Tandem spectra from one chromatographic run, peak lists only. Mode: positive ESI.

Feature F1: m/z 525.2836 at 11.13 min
- 525.289|100.00
- 523.599|36.55
- 523.319|7.29
- 522.596|53.22
- 482.528|11.66
- 481.516|31.40
- 480.514|91.50
- 456.311|7.02
- 455.318|13.24
- 455.244|6.76
- 388.838|7.68
- 381.064|6.62
- 351.922|6.49
- 229.247|7.02
- 209.110|6.36
- 186.891|6.23
- 184.889|9.27
- 108.080|7.55

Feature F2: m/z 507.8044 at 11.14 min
- 507.809|100.00
- 505.814|20.26
- 505.516|25.75
- 505.335|32.92
- 505.227|26.17
- 504.507|21.09
- 480.515|21.09
- 469.338|47.25
- 442.142|19.41
- 441.298|64.96
- 437.236|72.14
- 389.184|20.26
- 311.204|19.41
- 306.893|20.68
- 304.987|20.26
- 283.314|24.05
- 230.110|24.90
- 158.962|19.41

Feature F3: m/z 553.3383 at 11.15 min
- 551.761|2.40
- 551.490|11.61
- 550.763|3.22
- 550.679|1.10
- 499.410|4.49
- 498.404|29.30
- 497.402|100.00
- 465.359|1.53
- 441.322|2.99
- 266.030|1.07

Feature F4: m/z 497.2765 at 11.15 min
- 495.684|43.02
- 495.404|22.56
- 495.369|15.49
- 495.114|10.13
- 494.687|90.62
- 456.431|13.95
- 455.425|33.08
- 452.407|10.33
- 450.352|10.71
- 442.328|9.94
- 431.023|10.71
- 363.014|34.99
- 295.011|20.26
- 293.029|12.05
- 227.007|100.00
- 203.909|10.52
- 159.005|22.38
- 90.999|13.00

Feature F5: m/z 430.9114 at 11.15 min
- 429.341|6.70
- 429.273|5.54
- 428.339|7.21
- 397.338|7.60
- 393.183|5.54
- 387.293|5.54
- 363.011|6.32
- 317.238|6.32
- 295.101|5.93
- 260.184|5.54
- 229.013|5.67
- 227.006|100.00
- 184.931|10.31
- 159.005|22.29
- 149.057|12.12
- 134.135|6.70
- 133.120|6.32
- 113.090|5.41

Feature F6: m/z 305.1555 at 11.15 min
- 303.261|57.51
- 303.200|68.50
- 303.188|100.00
- 299.095|65.77
- 291.264|79.44
- 288.174|67.14
- 243.952|76.71
- 236.964|57.51
- 230.232|54.79
- 153.949|63.01
- 152.006|65.77

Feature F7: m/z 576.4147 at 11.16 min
- 574.640|7.58
- 522.495|7.73
- 521.485|62.70
- 520.679|7.29
- 520.481|100.00
- 476.415|28.12
- 475.411|82.96
- 444.050|7.29
- 421.329|11.08
- 419.335|17.20
- 364.264|24.05
- 363.261|61.23
- 308.187|17.64
- 307.183|57.42
- 301.254|7.14
- 252.111|10.06
- 251.108|27.54
- 233.046|7.14

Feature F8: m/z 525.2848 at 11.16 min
- 523.729|46.63
- 523.412|11.99
- 522.727|100.00
- 507.351|11.49
- 490.435|7.23
- 459.061|11.00
- 456.435|10.84
- 455.426|15.76
- 455.299|7.71
- 414.327|8.04
- 393.369|7.06
- 393.298|8.04
- 388.944|13.31
- 320.943|10.84
- 254.208|8.54
- 252.938|7.06
- 227.006|7.88
- 184.933|14.12

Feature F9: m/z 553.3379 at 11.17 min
- 551.762|7.23
- 551.489|35.01
- 550.757|14.38
- 499.409|6.32
- 498.404|29.76
- 497.399|100.00
- 496.026|3.96
- 459.338|3.50
- 443.819|4.57
- 442.316|5.55
- 441.319|10.12
- 427.438|4.26
- 385.248|3.58
- 349.274|4.11
- 348.378|4.03
- 266.030|4.64
- 199.147|3.88
- 122.122|4.03

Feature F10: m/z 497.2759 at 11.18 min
- 495.687|56.59
- 495.472|6.34
- 495.399|16.15
- 495.361|13.02
- 494.685|79.35
- 463.380|6.42
- 456.435|7.90
- 455.417|16.58
- 449.439|4.43
- 435.417|4.25
- 364.020|7.29
- 363.013|24.74
- 343.218|4.25
- 297.163|4.17
- 243.309|4.77
- 242.307|5.21
- 227.005|100.00
- 159.003|11.37

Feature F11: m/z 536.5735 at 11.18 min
- 534.502|41.77
- 520.708|35.08
- 500.425|38.80
- 489.963|38.80
- 483.376|34.32
- 471.451|38.06
- 470.457|47.76
- 470.052|40.30
- 455.430|33.58
- 401.100|34.32
- 345.057|44.01
- 328.323|34.32
- 266.026|96.26
- 240.170|39.53
- 227.004|100.00
- 198.016|37.29
- 186.933|35.82
- 135.114|38.06

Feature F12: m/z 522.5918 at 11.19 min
- 520.658|85.01
- 519.582|56.24
- 519.351|56.24
- 486.400|58.75
- 485.426|56.24
- 485.396|67.50
- 478.657|57.50
- 476.430|87.52
- 455.362|52.51
- 436.320|55.02
- 407.194|57.50
- 281.251|64.99
- 252.938|97.49
- 209.091|73.74
- 184.930|100.00
- 177.159|52.51
- 133.115|53.77
- 101.076|68.76

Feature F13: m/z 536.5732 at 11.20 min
- 534.695|16.83
- 534.502|23.52
- 533.685|20.54
- 533.505|16.09
- 533.424|12.37
- 520.713|14.36
- 494.655|13.37
- 492.677|15.10
- 470.463|12.63
- 469.445|18.81
- 455.425|11.38
- 403.072|14.11
- 402.047|21.79
- 333.233|13.12
- 267.038|16.59
- 266.029|100.00
- 227.006|41.59
- 100.137|11.63

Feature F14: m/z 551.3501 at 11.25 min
- 548.846|28.66
- 531.643|28.06
- 508.799|31.11
- 492.809|28.06
- 482.521|32.92
- 481.509|100.00
- 479.504|38.42
- 465.780|26.21
- 420.428|32.33
- 353.341|32.33
- 351.141|31.11
- 254.269|31.71
- 228.246|26.21
- 227.062|27.44
- 221.227|33.54
- 199.201|26.21
- 122.159|54.26
- 108.135|27.44

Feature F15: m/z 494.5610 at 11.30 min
- 492.714|27.71
- 492.539|55.41
- 491.460|33.86
- 464.007|51.56
- 456.556|44.61
- 455.549|59.22
- 453.725|28.47
- 406.391|30.77
- 401.453|30.77
- 363.112|53.09
- 327.037|29.24
- 310.985|33.07
- 295.088|43.08
- 289.268|36.16
- 277.012|41.55
- 227.068|100.00
- 183.968|36.16
- 159.041|60.01

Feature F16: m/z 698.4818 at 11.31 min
- 696.364|34.56
- 635.199|33.49
- 618.172|23.93
- 580.979|23.93
- 567.168|38.82
- 554.625|23.93
- 499.153|39.34
- 476.526|23.93
- 469.551|26.58
- 431.134|62.22
- 363.109|45.75
- 317.380|27.65
- 261.188|25.00
- 228.069|25.53
- 227.067|100.00
- 159.045|23.93
- 134.893|26.58
- 122.155|25.00

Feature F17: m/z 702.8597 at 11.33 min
- 700.889|14.72
- 700.395|10.02
- 700.339|46.63
- 699.836|55.03
- 699.333|89.16
- 698.822|16.97
- 698.764|11.04
- 567.166|20.86
- 499.144|16.97
- 431.125|83.01
- 368.077|10.84
- 364.113|10.43
- 363.105|32.71
- 361.050|10.22
- 303.126|10.43
- 265.060|11.04
- 227.064|100.00
- 159.042|32.71

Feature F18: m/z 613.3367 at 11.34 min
- 610.672|42.49
- 588.699|35.83
- 491.454|48.34
- 487.547|42.49
- 477.411|33.34
- 469.450|36.66
- 468.041|43.34
- 429.479|35.00
- 402.171|34.17
- 361.837|43.34
- 355.244|100.00
- 343.416|35.83
- 341.210|35.00
- 285.152|45.83
- 271.277|40.83
- 222.196|39.17
- 159.038|35.83
- 122.154|39.17

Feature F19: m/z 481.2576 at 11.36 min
- 477.725|20.29
- 475.031|22.12
- 474.663|19.35
- 474.528|21.20
- 442.509|48.39
- 441.512|100.00
- 440.127|27.66
- 438.695|28.12
- 414.380|20.74
- 413.466|19.35
- 401.198|18.89
- 386.694|22.12
- 352.320|23.04
- 315.262|20.29
- 307.293|21.20
- 291.324|26.27
- 227.057|19.83
- 209.137|20.29

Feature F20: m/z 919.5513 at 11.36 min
- 902.986|100.00
- 901.998|53.15
- 876.001|49.21
- 832.961|84.13
- 816.951|50.79
- 815.942|72.23
- 788.942|52.39
- 748.902|42.85
- 648.207|53.97
- 607.547|46.03
- 503.485|79.35
- 448.140|57.93
- 441.516|65.87
- 431.122|58.75
- 363.109|41.28
- 266.103|92.88
- 227.060|65.87
- 159.041|63.48

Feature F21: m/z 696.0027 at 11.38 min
- 693.808|100.00
- 692.852|30.81
- 691.358|32.06
- 691.225|30.81
- 687.900|42.12
- 656.077|34.60
- 629.885|34.60
- 599.835|34.60
- 553.161|31.45
- 471.440|28.92
- 465.550|34.60
- 438.679|30.19
- 380.114|35.21
- 363.103|49.07
- 330.398|59.74
- 272.331|30.19
- 227.067|64.12
- 159.043|30.81

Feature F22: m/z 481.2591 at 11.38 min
- 479.549|42.73
- 478.861|42.73
- 478.742|34.95
- 452.504|41.74
- 442.523|52.43
- 441.686|34.95
- 441.510|100.00
- 395.362|34.95
- 364.078|39.82
- 302.060|34.95
- 289.140|34.95
- 287.281|38.83
- 244.241|48.53
- 237.224|34.95
- 195.154|45.64
- 177.188|59.22
- 171.084|38.83
- 123.148|37.87

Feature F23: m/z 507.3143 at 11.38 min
- 505.560|43.41
- 504.779|71.29
- 504.689|52.70
- 497.558|34.11
- 463.459|37.21
- 441.979|41.84
- 441.517|57.36
- 441.481|37.98
- 437.449|100.00
- 373.213|35.65
- 371.343|37.21
- 316.316|41.08
- 243.244|40.31
- 226.221|39.54
- 210.229|52.70
- 189.179|35.65
- 149.095|34.11
- 125.118|34.88

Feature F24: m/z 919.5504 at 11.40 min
- 917.984|98.98
- 902.992|56.14
- 901.983|64.50
- 883.971|42.36
- 876.988|91.09
- 875.994|56.65
- 833.962|85.69
- 832.941|100.00
- 815.948|65.00
- 677.628|95.01
- 609.576|50.74
- 591.551|66.48
- 520.503|50.23
- 518.476|46.79
- 503.489|84.21
- 492.461|55.17
- 477.491|39.89
- 227.062|80.75

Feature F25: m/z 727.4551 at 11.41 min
- 725.848|39.23
- 704.513|27.84
- 699.327|33.52
- 698.824|43.77
- 686.774|43.77
- 685.765|100.00
- 685.311|28.42
- 658.696|40.35
- 567.703|35.81
- 525.065|39.77
- 457.066|30.11
- 436.433|27.27
- 387.378|28.98
- 323.032|28.42
- 295.097|34.10
- 227.063|30.69
- 207.077|30.11
- 160.042|33.52

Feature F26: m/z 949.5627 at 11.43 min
- 846.971|20.98
- 845.961|26.58
- 681.614|17.36
- 674.227|14.46
- 591.544|15.19
- 589.528|14.28
- 566.557|48.97
- 565.552|100.00
- 552.537|17.71
- 537.542|15.36
- 535.530|38.69
- 534.526|18.79
- 507.518|22.59
- 502.491|17.90
- 501.468|18.44
- 479.467|22.96
- 363.097|17.54
- 227.061|44.47

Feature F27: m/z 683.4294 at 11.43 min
- 681.764|49.57
- 681.710|53.85
- 680.935|44.45
- 652.247|44.45
- 613.639|54.71
- 597.606|69.25
- 525.560|45.31
- 445.535|61.55
- 439.441|44.45
- 301.371|47.87
- 298.882|42.73
- 272.338|50.43
- 252.998|51.29
- 227.058|100.00
- 214.758|41.89
- 214.259|87.18
- 185.228|42.73
- 111.092|41.89

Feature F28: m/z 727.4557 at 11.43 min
- 699.323|60.72
- 698.821|100.00
- 685.763|87.95
- 662.798|25.13
- 662.040|26.71
- 657.689|51.82
- 559.592|24.09
- 552.621|24.60
- 477.671|32.97
- 457.060|37.18
- 453.481|24.60
- 309.046|29.32
- 253.000|40.83
- 243.299|31.42
- 227.057|27.21
- 171.140|25.64
- 137.184|30.89
- 125.058|27.75

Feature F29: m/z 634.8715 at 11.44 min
- 632.635|8.50
- 620.977|7.11
- 617.785|7.57
- 617.724|11.44
- 569.591|22.41
- 506.885|6.96
- 506.832|7.57
- 493.555|6.96
- 434.095|7.57
- 431.122|38.94
- 363.099|48.54
- 295.107|10.20
- 271.224|7.26
- 227.060|100.00
- 214.231|7.57
- 184.972|7.11
- 159.039|36.47
- 153.167|9.27

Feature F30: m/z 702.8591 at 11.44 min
- 701.326|4.03
- 700.951|1.78
- 700.832|13.15
- 700.330|26.10
- 699.827|75.29
- 699.491|2.06
- 699.324|100.00
- 698.823|11.33
- 567.159|5.33
- 499.138|3.25
- 466.047|1.67
- 432.128|4.97
- 431.121|10.75
- 363.103|5.47
- 295.081|3.08
- 227.060|16.78
- 198.070|2.31
- 159.039|3.47

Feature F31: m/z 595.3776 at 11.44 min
- 593.857|23.68
- 593.654|38.64
- 592.727|23.68
- 564.103|25.60
- 526.549|32.36
- 525.541|100.00
- 492.795|41.55
- 457.060|23.68
- 389.037|35.76
- 364.108|23.19
- 363.107|33.33
- 321.015|29.47
- 311.856|24.15
- 271.286|38.17
- 227.065|38.64
- 159.039|30.44
- 142.131|22.71
- 122.160|24.63

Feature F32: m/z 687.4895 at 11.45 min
- 685.763|100.00
- 684.917|16.20
- 684.765|55.03
- 683.760|41.75
- 487.560|16.64
- 330.399|47.29
- 301.863|16.64
- 301.365|37.96
- 272.829|17.81
- 272.328|28.17
- 266.090|25.10
- 243.795|12.26
- 243.296|54.74
- 233.289|13.28
- 227.064|18.54
- 214.763|27.44
- 214.258|75.78
- 185.221|29.20

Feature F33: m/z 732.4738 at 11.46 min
- 729.819|19.37
- 729.495|11.33
- 728.820|14.26
- 700.825|14.26
- 700.320|16.64
- 699.822|21.02
- 699.324|100.00
- 698.819|92.14
- 569.586|11.70
- 499.135|13.71
- 431.117|21.75
- 363.093|19.74
- 353.965|8.96
- 325.217|9.87
- 227.061|55.37
- 209.228|10.05
- 185.210|8.78
- 167.061|9.69

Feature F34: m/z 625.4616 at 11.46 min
- 623.674|100.00
- 623.191|25.15
- 557.131|29.06
- 520.838|28.49
- 498.490|26.82
- 489.010|32.41
- 423.173|31.86
- 423.103|29.61
- 421.089|29.61
- 417.984|25.70
- 363.102|39.12
- 353.433|27.94
- 338.101|26.27
- 337.092|27.94
- 325.257|32.41
- 231.197|24.58
- 217.022|24.58
- 134.079|25.15

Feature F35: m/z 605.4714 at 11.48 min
- 603.748|49.63
- 603.698|100.00
- 602.785|73.22
- 574.118|41.76
- 556.727|40.17
- 476.384|40.95
- 473.128|42.53
- 470.149|50.40
- 433.133|42.53
- 432.168|43.30
- 432.135|41.76
- 405.102|42.53
- 402.130|80.35
- 363.100|62.21
- 266.092|59.05
- 227.061|70.12
- 136.171|42.53
- 130.050|53.57

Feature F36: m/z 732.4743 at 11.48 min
- 729.922|13.37
- 729.814|8.39
- 728.809|15.93
- 700.325|11.95
- 699.828|28.30
- 699.322|63.72
- 699.243|7.40
- 698.820|100.00
- 635.210|9.25
- 569.577|13.51
- 431.118|19.20
- 389.080|6.83
- 363.101|6.68
- 322.027|6.68
- 293.055|6.83
- 280.798|6.54
- 227.061|29.59
- 199.220|6.54

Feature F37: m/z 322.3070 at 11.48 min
- 320.292|88.86
- 301.263|93.33
- 293.341|91.13
- 282.141|86.66
- 239.279|84.46
- 184.975|77.78
- 160.206|100.00
- 122.156|93.33
- 112.133|95.53
- 97.099|84.46

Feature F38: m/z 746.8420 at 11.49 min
- 745.187|81.22
- 745.103|52.49
- 744.831|51.23
- 743.785|74.98
- 709.712|100.00
- 699.315|58.73
- 698.816|47.48
- 662.218|46.25
- 609.393|63.74
- 432.131|51.23
- 421.418|57.50
- 411.941|46.25
- 405.109|47.48
- 315.374|50.00
- 227.066|70.01
- 195.089|48.74
- 176.037|44.99
- 159.041|50.00

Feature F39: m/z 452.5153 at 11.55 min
- 450.503|47.52
- 450.413|68.31
- 449.515|52.48
- 449.462|41.57
- 449.418|100.00
- 413.460|86.14
- 393.396|62.36
- 387.326|42.56
- 386.418|44.57
- 385.366|42.56
- 385.311|47.52
- 352.431|54.45
- 315.347|43.58
- 313.249|40.59
- 251.130|51.50
- 246.239|42.56
- 187.124|48.50
- 107.060|50.51

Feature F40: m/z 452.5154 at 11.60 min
- 450.961|100.00
- 450.736|62.07
- 450.539|62.07
- 450.488|70.72
- 449.968|72.43
- 448.167|74.14
- 426.833|60.36
- 424.192|62.07
- 389.354|68.96
- 384.397|72.43
- 371.153|79.28
- 337.005|77.57
- 332.382|70.72
- 315.314|63.79
- 313.326|60.36
- 302.228|62.07
- 228.059|65.54
- 227.068|62.07

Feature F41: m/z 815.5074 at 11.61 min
- 812.996|41.03
- 811.920|37.18
- 788.232|28.21
- 758.138|32.06
- 648.250|33.97
- 571.730|28.21
- 543.211|29.49
- 448.125|28.21
- 383.757|28.21
- 341.190|30.78
- 295.298|31.42
- 283.181|36.54
- 266.094|44.86
- 256.100|35.89
- 252.994|31.42
- 243.280|28.21
- 227.061|100.00
- 159.046|33.97

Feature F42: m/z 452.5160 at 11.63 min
- 450.964|41.67
- 450.458|60.43
- 450.425|41.67
- 394.387|48.95
- 393.387|39.57
- 391.675|53.11
- 385.405|36.46
- 371.345|34.38
- 349.346|38.52
- 274.235|39.57
- 192.012|60.43
- 189.118|41.67
- 175.098|100.00

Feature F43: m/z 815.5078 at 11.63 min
- 813.669|36.14
- 813.105|30.33
- 741.853|39.37
- 707.176|29.69
- 657.944|27.75
- 543.249|29.04
- 517.137|26.46
- 457.052|26.46
- 385.416|34.21
- 351.310|29.69
- 325.224|32.27
- 296.116|27.11
- 293.140|28.40
- 266.086|29.69
- 243.053|29.69
- 227.059|100.00
- 198.076|26.46
- 192.211|28.40

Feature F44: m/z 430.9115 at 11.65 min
- 429.382|8.54
- 428.950|14.99
- 428.442|6.30
- 415.459|9.38
- 368.905|5.46
- 363.086|7.56
- 321.013|6.16
- 286.248|7.56
- 266.088|6.02
- 229.074|13.72
- 228.064|7.42
- 227.061|100.00
- 217.207|6.30
- 165.152|5.74
- 161.111|6.02
- 159.043|21.42
- 149.098|7.42
- 139.011|6.02

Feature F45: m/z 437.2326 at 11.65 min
- 435.526|31.57
- 435.494|29.46
- 435.435|66.29
- 434.495|100.00
- 434.422|47.35
- 434.339|42.09
- 406.416|45.26
- 390.054|52.63
- 389.040|43.15
- 374.436|42.09
- 347.311|43.15
- 321.017|41.03
- 305.118|37.89
- 184.971|52.63
- 167.117|51.55
- 159.046|52.63
- 113.155|63.15

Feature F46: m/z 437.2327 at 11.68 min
- 435.425|100.00
- 395.352|38.53
- 377.381|42.21
- 363.340|39.44
- 321.017|39.44
- 303.319|44.03
- 301.322|34.85
- 301.246|33.94
- 253.001|35.80
- 249.221|44.94
- 236.032|35.80
- 234.103|51.38
- 233.108|43.12
- 233.083|40.38
- 228.057|33.94
- 219.145|36.71
- 198.070|46.79
- 184.983|36.71

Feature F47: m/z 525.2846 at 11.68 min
- 523.633|7.76
- 523.521|6.99
- 522.847|100.00
- 522.614|7.14
- 498.582|7.14
- 455.989|6.83
- 436.698|8.07
- 373.389|6.99
- 346.969|7.61
- 321.014|10.25
- 316.318|7.92
- 254.262|7.76
- 252.993|6.68
- 227.058|12.73
- 185.970|7.76
- 184.977|8.85
- 155.147|7.29
- 143.005|7.14

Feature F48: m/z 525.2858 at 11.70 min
- 523.476|9.60
- 522.848|100.00
- 521.574|8.56
- 493.824|11.48
- 459.175|10.65
- 457.059|11.06
- 456.544|8.77
- 393.412|11.90
- 343.260|9.19
- 322.348|8.98
- 271.276|8.56
- 248.223|11.27
- 231.191|8.77
- 193.217|12.11
- 184.976|22.76
- 177.182|8.77
- 159.044|8.98
- 108.132|8.98

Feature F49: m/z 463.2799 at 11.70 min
- 461.547|22.94
- 461.516|49.69
- 433.460|28.04
- 395.396|25.49
- 393.394|47.13
- 385.890|34.41
- 337.326|29.30
- 329.406|33.13
- 311.384|35.04
- 305.118|24.84
- 294.317|23.57
- 289.322|28.04
- 287.334|28.04
- 275.245|24.84
- 227.060|100.00
- 159.042|43.32
- 149.099|23.57
- 121.047|29.30

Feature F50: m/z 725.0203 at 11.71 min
- 723.105|3.46
- 722.860|2.90
- 721.876|4.24
- 721.829|4.91
- 719.896|3.93
- 688.781|4.65
- 687.775|16.91
- 686.767|37.89
- 685.767|100.00
- 684.784|2.53
- 431.119|5.01
- 389.042|3.83
- 369.430|2.58
- 315.116|2.95
- 295.076|3.16
- 227.062|5.43
- 218.238|2.69
- 188.224|2.58

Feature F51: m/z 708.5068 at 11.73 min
- 705.576|6.40
- 666.617|5.56
- 665.635|8.26
- 664.618|56.69
- 663.616|78.37
- 639.569|5.56
- 607.534|25.44
- 553.475|10.03
- 552.468|23.34
- 551.459|69.48
- 497.395|8.34
- 496.390|32.86
- 495.387|100.00
- 470.040|7.50
- 440.316|8.34
- 439.311|23.93
- 383.235|10.70
- 227.011|7.75

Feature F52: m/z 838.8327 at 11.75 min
- 771.682|12.62
- 771.041|7.63
- 704.069|8.46
- 704.026|7.07
- 703.036|13.59
- 635.040|21.50
- 567.027|13.45
- 431.021|24.96
- 363.015|15.26
- 295.021|13.59
- 266.024|9.30
- 228.010|9.16
- 227.008|66.85
- 177.180|7.07
- 176.185|9.43
- 175.171|7.35
- 173.121|100.00
- 159.002|7.90

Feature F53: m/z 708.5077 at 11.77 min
- 666.792|1.89
- 665.788|8.81
- 664.786|40.50
- 663.897|1.05
- 663.783|100.00
- 609.696|2.21
- 608.695|4.49
- 607.691|11.71
- 553.608|2.50
- 552.606|10.14
- 551.600|28.86
- 497.520|2.68
- 496.513|13.85
- 495.510|45.31
- 440.422|2.72
- 439.420|13.28
- 383.329|2.15
- 227.061|1.25

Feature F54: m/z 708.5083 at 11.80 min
- 666.792|1.21
- 665.788|8.34
- 664.788|45.32
- 663.784|100.00
- 608.694|4.62
- 607.691|13.68
- 553.609|1.82
- 552.606|9.73
- 551.600|29.20
- 497.518|2.13
- 496.516|14.04
- 495.513|64.12
- 440.426|3.31
- 439.421|16.82
- 383.328|2.22
- 327.242|1.04

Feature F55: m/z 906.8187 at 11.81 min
- 905.022|50.93
- 904.019|50.44
- 839.260|24.54
- 771.236|46.78
- 703.210|13.31
- 685.781|12.84
- 635.182|14.90
- 567.157|16.97
- 432.143|19.49
- 431.129|29.59
- 363.105|69.73
- 295.083|16.52
- 266.098|12.38
- 245.253|16.05
- 245.220|100.00
- 245.066|15.14
- 244.286|13.99
- 227.063|71.58

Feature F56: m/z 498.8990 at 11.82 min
- 496.691|14.73
- 495.691|23.02
- 468.411|9.39
- 431.024|11.42
- 391.017|8.47
- 363.022|17.86
- 327.287|8.47
- 317.232|8.47
- 317.165|8.29
- 295.016|8.11
- 266.026|11.79
- 235.115|8.11
- 228.009|9.02
- 227.087|8.29
- 227.007|100.00
- 159.003|42.16
- 135.082|8.29
- 130.028|10.50

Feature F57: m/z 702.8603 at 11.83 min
- 700.570|9.03
- 698.673|8.72
- 663.618|39.09
- 607.544|24.93
- 567.028|10.90
- 551.468|45.80
- 499.024|16.82
- 495.388|81.93
- 439.309|31.47
- 432.027|19.63
- 431.023|26.32
- 363.017|30.83
- 340.262|7.95
- 266.024|13.24
- 230.172|10.13
- 227.007|100.00
- 159.005|26.17
- 115.140|9.03

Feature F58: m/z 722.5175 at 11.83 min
- 686.607|24.39
- 685.606|100.00
- 663.618|1.47

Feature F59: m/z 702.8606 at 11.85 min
- 699.445|11.35
- 663.451|27.69
- 639.379|17.72
- 569.315|14.94
- 566.884|31.86
- 557.909|13.55
- 551.329|21.51
- 498.897|11.76
- 496.273|12.15
- 495.265|58.98
- 439.200|26.10
- 430.915|100.00
- 362.925|23.90
- 265.967|20.32
- 228.960|11.95
- 226.952|82.28
- 216.920|12.95
- 158.963|46.41

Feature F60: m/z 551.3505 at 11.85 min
- 551.352|100.00
- 549.294|14.98
- 509.569|9.30
- 483.731|9.81
- 482.268|8.44
- 481.265|16.35
- 477.300|8.44
- 466.258|9.64
- 465.241|9.12
- 303.148|8.44
- 301.173|8.26
- 265.982|9.12
- 256.295|8.09
- 254.281|13.60
- 231.079|8.09
- 171.063|8.95
- 129.992|9.47
- 122.103|9.64

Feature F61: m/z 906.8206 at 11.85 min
- 904.571|26.25
- 903.560|59.47
- 770.850|13.51
- 702.857|27.03
- 634.875|27.03
- 626.266|20.85
- 625.264|18.92
- 607.249|25.88
- 565.240|17.37
- 498.895|21.42
- 430.911|18.53
- 362.930|36.47
- 294.934|17.57
- 245.099|30.13
- 243.080|27.42
- 226.986|14.87
- 226.950|100.00
- 158.964|18.92

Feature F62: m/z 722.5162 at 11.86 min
- 722.509|1.32
- 719.831|1.30
- 686.438|22.02
- 685.434|100.00
- 272.201|1.32
- 243.176|1.43
- 226.949|1.63
- 214.153|1.46
- 173.154|1.09

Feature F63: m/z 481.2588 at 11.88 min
- 479.459|26.51
- 479.373|40.97
- 479.321|27.71
- 442.411|33.74
- 441.410|100.00
- 414.379|31.32
- 413.059|23.50
- 372.826|25.90
- 359.209|22.89
- 347.981|22.89
- 296.275|27.10
- 283.244|25.90
- 257.960|23.50
- 227.014|33.74
- 210.161|31.32
- 210.103|28.32
- 176.071|32.52
- 103.063|25.29

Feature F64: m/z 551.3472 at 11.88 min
- 549.732|37.16
- 548.704|26.70
- 542.595|30.89
- 509.662|41.38
- 503.370|65.44
- 482.391|40.32
- 481.376|100.00
- 481.322|24.08
- 468.297|23.57
- 465.415|25.66
- 457.054|30.37
- 393.036|26.18
- 381.217|29.84
- 332.259|26.18
- 256.323|38.22
- 239.147|23.04
- 199.145|24.08
- 130.029|35.62

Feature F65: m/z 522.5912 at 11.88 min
- 520.742|54.18
- 520.676|87.54
- 520.461|62.50
- 519.369|81.98
- 504.061|59.74
- 485.427|62.50
- 480.667|56.98
- 456.938|56.98
- 455.417|54.18
- 421.321|72.24
- 345.076|62.50
- 331.907|52.80
- 320.943|100.00
- 298.960|56.98
- 281.061|73.62
- 186.229|54.18
- 140.996|87.54
- 108.108|62.50

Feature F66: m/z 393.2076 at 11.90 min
- 391.407|37.87
- 391.378|55.83
- 391.273|31.07
- 390.085|21.86
- 389.385|19.42
- 361.404|19.42
- 327.378|28.66
- 273.306|25.25
- 257.089|22.33
- 249.196|20.89
- 233.083|26.71
- 227.059|100.00
- 225.744|25.74
- 190.198|19.92
- 167.112|27.19
- 159.041|71.36
- 121.047|19.42
- 46.986|23.31

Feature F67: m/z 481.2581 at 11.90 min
- 479.478|61.83
- 478.766|47.42
- 454.154|46.40
- 451.439|45.33
- 448.500|54.63
- 446.516|39.17
- 442.517|59.79
- 441.510|100.00
- 429.981|41.22
- 366.759|48.44
- 312.386|40.19
- 305.309|46.40
- 283.309|47.42
- 261.255|51.52
- 243.047|46.40
- 219.239|41.22
- 135.065|50.49
- 119.140|38.12

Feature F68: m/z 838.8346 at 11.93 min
- 771.220|15.83
- 704.230|8.15
- 703.201|20.37
- 674.216|9.41
- 635.183|19.12
- 633.780|7.53
- 567.163|31.20
- 533.351|8.15
- 500.139|8.62
- 465.419|9.88
- 441.504|7.84
- 431.116|29.61
- 363.094|12.07
- 228.061|22.57
- 227.060|100.00
- 173.155|11.91
- 159.042|14.11
- 130.047|7.37

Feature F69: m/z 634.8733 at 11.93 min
- 632.658|10.49
- 570.578|13.84
- 569.586|16.08
- 567.151|10.94
- 501.150|11.16
- 500.126|10.49
- 499.146|16.30
- 497.520|13.17
- 469.413|11.83
- 432.125|17.41
- 431.121|58.25
- 385.322|10.27
- 365.115|10.71
- 363.097|89.50
- 315.214|11.16
- 227.060|100.00
- 159.040|43.53
- 147.021|12.05

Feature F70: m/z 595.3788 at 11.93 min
- 593.648|71.77
- 592.929|42.94
- 555.720|51.66
- 554.718|46.29
- 553.713|100.00
- 547.642|36.89
- 526.538|40.26
- 525.545|56.35
- 492.775|46.29
- 463.566|39.59
- 461.151|44.28
- 363.098|59.70
- 347.347|35.55
- 319.754|38.25
- 295.082|45.62
- 233.923|34.88
- 159.079|34.21
- 159.039|46.96

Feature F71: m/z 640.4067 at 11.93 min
- 638.715|39.50
- 637.720|57.99
- 637.669|67.24
- 594.690|40.33
- 569.587|100.00
- 558.541|39.50
- 505.209|37.83
- 498.518|55.46
- 497.517|94.15
- 478.162|38.66
- 473.554|37.83
- 417.047|39.50
- 389.421|37.83
- 257.229|37.83
- 227.055|61.34
- 165.095|46.24
- 155.144|36.99
- 122.151|38.66

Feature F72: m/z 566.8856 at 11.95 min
- 564.740|19.73
- 564.699|9.52
- 523.686|8.70
- 522.686|34.11
- 433.023|11.49
- 432.021|10.91
- 431.017|55.13
- 427.981|8.12
- 364.014|13.81
- 363.014|90.97
- 295.009|45.70
- 229.064|6.38
- 228.016|10.33
- 227.005|100.00
- 161.153|6.38
- 159.002|18.57
- 130.135|6.26
- 52.028|6.96

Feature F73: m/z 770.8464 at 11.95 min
- 768.848|11.81
- 703.051|8.30
- 635.022|11.81
- 569.125|8.67
- 567.023|22.88
- 565.385|8.67
- 519.445|9.41
- 499.018|25.10
- 441.866|9.78
- 431.018|52.59
- 363.012|22.51
- 296.980|9.41
- 228.005|8.67
- 227.007|100.00
- 187.045|8.49
- 161.060|8.49
- 160.003|8.30
- 159.001|13.46

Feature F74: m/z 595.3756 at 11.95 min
- 591.696|26.14
- 556.592|23.13
- 555.584|30.67
- 554.586|27.66
- 553.587|100.00
- 526.421|35.20
- 525.415|85.96
- 520.684|22.63
- 512.334|23.13
- 495.680|24.13
- 471.493|30.67
- 456.950|22.12
- 363.009|49.29
- 227.005|98.01
- 215.153|29.15
- 212.855|24.13
- 183.148|25.64
- 148.997|25.14

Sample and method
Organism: Cyanobacteria
Mass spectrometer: maXis
Preparation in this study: Cyanobacterial extracts fractionated in 96-well plates, analyzed by LC-ESI-qToF MS/MS on a maXis instrument.
Sample: method: LC-ESI-qToF MS/MS, maXis
Data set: Cyanobacteria
